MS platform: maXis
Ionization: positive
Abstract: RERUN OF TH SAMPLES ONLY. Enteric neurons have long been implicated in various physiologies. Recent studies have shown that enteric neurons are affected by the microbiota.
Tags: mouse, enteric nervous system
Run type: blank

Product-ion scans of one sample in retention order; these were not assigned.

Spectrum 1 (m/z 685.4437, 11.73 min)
peak	mz	RA %
1	64.975	1.8
2	137.057	2.0
3	158.966	3.4
4	201.045	1.7
5	216.920	2.5
6	226.950	5.6
7	685.437	100.0

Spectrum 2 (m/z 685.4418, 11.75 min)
peak	mz	RA %
1	64.976	2.7
2	90.976	2.8
3	158.961	5.3
4	216.918	2.9
5	226.949	4.5
6	289.160	2.6
7	321.128	2.0
8	454.971	2.2
9	683.597	2.2
10	685.436	100.0

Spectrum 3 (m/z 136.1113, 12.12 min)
peak	mz	RA %
1	64.925	4.0
2	79.052	2.5
3	103.053	2.8
4	106.062	10.3
5	120.078	28.8
6	121.087	100.0
7	122.074	2.3
8	122.089	7.3
9	134.094	7.0
10	136.110	53.1

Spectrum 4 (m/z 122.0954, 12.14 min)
peak	mz	RA %
1	66.045	0.6
2	77.037	5.3
3	79.053	13.5
4	80.055	1.8
5	81.068	2.6
6	83.059	1.3
7	91.051	0.7
8	92.048	1.4
9	94.063	1.0
10	95.048	2.5
11	103.052	0.5
12	105.043	3.9
13	106.063	23.4
14	107.071	21.2
15	108.074	2.5
16	120.079	9.6
17	122.094	100.0

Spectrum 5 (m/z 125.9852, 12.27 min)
peak	mz	RA %
1	57.934	5.9
2	81.935	5.4
3	84.936	7.1
4	84.958	100.0
5	99.945	8.1
6	100.945	5.6
7	116.971	14.4
8	118.964	7.5

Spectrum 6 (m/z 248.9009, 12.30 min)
peak	mz	RA %
1	84.957	22.9
2	107.056	8.7
3	112.896	4.7
4	124.084	100.0
5	125.089	12.7
6	128.869	27.6
7	143.858	7.2
8	146.902	5.1
9	146.925	7.9
10	148.085	23.1
11	156.884	15.8
12	162.876	7.9
13	164.892	6.0
14	164.915	4.8
15	165.114	8.7
16	166.936	7.8
17	172.860	23.5
18	174.897	17.2
19	180.883	11.5
20	180.917	7.5
21	184.951	8.0
22	186.944	5.2
23	188.908	5.6
24	188.939	5.6
25	189.113	5.7
26	190.870	16.8
27	192.908	17.3
28	196.930	4.8
29	197.891	8.5
30	200.866	10.9
31	206.916	20.1
32	208.880	12.6
33	215.901	4.8
34	216.939	4.4
35	224.924	15.1
36	226.891	19.1
